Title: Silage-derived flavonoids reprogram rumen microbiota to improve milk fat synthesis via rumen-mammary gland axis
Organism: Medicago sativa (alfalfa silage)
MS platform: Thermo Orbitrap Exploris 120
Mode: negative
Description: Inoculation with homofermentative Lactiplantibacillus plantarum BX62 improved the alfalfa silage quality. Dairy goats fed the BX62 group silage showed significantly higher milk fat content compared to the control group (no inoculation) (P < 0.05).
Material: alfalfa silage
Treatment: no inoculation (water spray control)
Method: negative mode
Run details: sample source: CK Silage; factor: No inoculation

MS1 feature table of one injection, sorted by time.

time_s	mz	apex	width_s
295	406.271	2.0e6	3
295	622.539	1.1e6	2
295	385.269	3.5e6	3
295	363.252	2.3e6	3
295	480.308	2.2e6	5
295	412.305	1.7e6	3
296	339.253	7.6e6	4
296	795.413	2.4e6	8
296	411.131	1.8e6	7
296	779.420	1.4e6	7
296	586.482	1.4e6	2
296	257.211	1.1e6	4
296	428.336	1.1e6	3
296	469.315	9.7e5	3
297	839.404	3.6e6	8
297	633.270	1.6e6	3
297	485.930	1.1e6	8
297	585.414	1.0e6	6
297	750.386	2.8e6	3
297	487.927	1.0e6	8
298	563.430	1.5e6	3
298	451.342	1.0e6	5
298	460.908	1.4e6	11
298	364.284	1.4e6	3
298	400.261	1.4e6	3
298	314.224	9.5e5	2
298	599.408	9.1e5	3
299	798.371	1.5e6	3
299	213.185	6.3e6	2
299	607.254	2.9e6	3
299	499.946	1.1e6	6
300	375.183	3.0e6	9
300	647.378	1.1e6	5
300	623.249	9.1e5	2
300	413.289	6.5e6	2
300	341.268	2.2e6	2
300	494.869	1.5e6	10
300	607.456	1.4e6	9
300	533.907	1.3e6	5
300	521.888	1.1e6	7
300	462.905	9.7e5	11
300	389.245	6.9e6	3
300	474.924	1.5e6	8
300	535.903	1.3e6	4
300	525.334	1.3e6	2
300	501.942	1.1e6	6
300	764.366	1.1e6	2
300	337.310	1.1e6	4
300	496.866	1.0e6	10
300	519.891	9.5e5	7
301	329.187	6.6e6	4
301	356.206	2.6e6	4
301	508.885	1.8e6	8
301	472.927	1.7e6	8
301	506.888	1.7e6	8
301	748.370	1.5e6	2
301	373.203	1.3e6	5
301	458.911	1.3e6	9
301	492.872	1.3e6	6
301	510.882	1.2e6	8
301	438.966	1.1e6	7
301	440.962	9.6e5	7
301	116.928	7.0e6	40
301	587.430	5.3e6	4
301	439.320	5.1e6	6
301	631.492	3.3e6	2
301	489.357	3.1e6	3
301	1025.492	1.5e6	6
301	501.320	1.4e6	5
301	581.440	1.4e6	3
301	476.921	1.2e6	5
301	391.178	1.1e6	10
302	371.315	2.4e6	7
302	312.253	1.7e6	3
302	398.325	1.4e6	2
302	717.171	1.4e6	3
302	733.379	1.3e6	5
302	751.131	1.2e6	3
302	715.173	1.1e6	3
302	356.279	1.0e6	2
302	885.476	9.6e5	4
302	831.490	3.4e6	6
302	410.326	1.2e6	2
302	440.278	1.1e6	2
302	355.320	1.1e6	4
302	215.032	1.0e6	11
302	1183.524	4.4e6	3
302	412.268	3.2e6	4
302	377.140	2.5e6	3
302	479.193	1.6e6	7
302	845.537	1.5e6	4
302	691.432	1.3e6	7
302	765.147	1.3e6	3
302	729.189	1.1e6	3
302	763.149	1.1e6	3
302	749.134	1.0e6	3
302	1130.541	9.2e5	9
303	471.294	6.9e6	4
303	869.481	5.5e6	3
303	76.165	1.8e6	12
303	655.350	1.6e6	26
303	1024.621	1.4e6	2
303	309.172	1.4e6	8
303	349.236	1.1e6	3
303	381.336	9.4e5	8
303	1008.627	4.5e6	2
303	627.235	2.6e6	6
303	369.263	2.3e6	4
303	299.026	1.7e6	3
303	654.254	1.4e6	6
303	729.602	1.2e6	3
303	521.419	1.1e6	3
303	439.268	9.7e5	4
303	453.356	9.3e5	3
303	589.518	7.2e6	4
303	412.341	3.8e6	3
303	782.376	3.0e6	4
303	405.004	1.8e6	5
303	524.897	1.6e6	8
303	569.298	1.5e6	7
303	537.414	1.3e6	4
303	461.212	1.3e6	5
303	486.942	1.3e6	6
304	793.400	7.4e6	4
304	481.137	4.6e6	8
304	576.497	2.1e6	2
304	520.903	1.8e6	8
304	307.203	1.7e6	3
304	547.922	1.5e6	6
304	448.318	1.5e6	2
304	556.861	1.5e6	8
304	488.939	1.4e6	8
304	554.864	9.9e5	10
304	551.915	9.8e5	9
304	565.445	9.5e5	6
304	334.250	3.5e6	2
304	451.377	2.8e6	7
304	279.171	2.2e6	3
304	522.900	1.8e6	9
304	327.289	1.5e6	5
304	549.918	1.3e6	7
304	558.858	1.2e6	9
304	407.002	1.2e6	7
304	490.936	1.1e6	4
304	85.155	9.9e5	3
305	813.356	5.0e6	2
305	814.358	4.2e6	2
305	543.439	1.2e6	2
305	583.879	1.0e6	10
305	513.961	9.9e5	10
305	165.040	1.6e6	4
305	779.336	1.5e6	2
305	661.358	9.2e5	6
305	240.057	4.9e6	3
305	224.026	4.1e6	3
305	241.055	3.9e6	3
305	625.165	3.7e6	3
305	225.024	3.0e6	3
305	193.071	1.3e6	8
306	297.046	3.2e6	3
306	253.092	2.7e6	7
306	91.022	1.9e6	2
306	341.268	1.6e6	3
306	491.372	1.4e6	7
306	348.253	2.4e6	4
307	536.916	2.1e6	10
307	534.919	1.7e6	10
307	376.261	9.2e5	3
307	360.266	3.9e6	3
307	500.958	1.2e6	7
307	455.409	1.2e6	2
307	527.977	1.2e6	8
307	529.974	1.0e6	8
307	572.874	1.9e6	11
307	83.377	1.9e6	1
307	597.895	1.8e6	10
307	568.880	1.6e6	12
307	114.169	1.5e6	3
307	595.899	1.4e6	8
308	538.913	1.7e6	10
308	502.955	1.3e6	10
308	574.871	1.0e6	12
308	894.202	6.2e6	5
308	83.377	4.8e6	2
308	83.489	2.2e6	2
308	81.599	1.9e6	1
308	561.938	1.8e6	8
308	1026.584	1.3e6	3
308	565.931	1.2e6	8
308	874.392	1.2e6	2
308	83.599	1.2e6	2
308	529.230	5.5e6	10
308	671.345	5.2e6	10
308	81.711	2.0e6	1
308	499.269	1.1e6	8
309	316.240	3.2e6	3
309	605.275	2.4e6	2
309	774.431	2.3e6	2
309	563.934	1.9e6	8
309	114.281	1.8e6	3
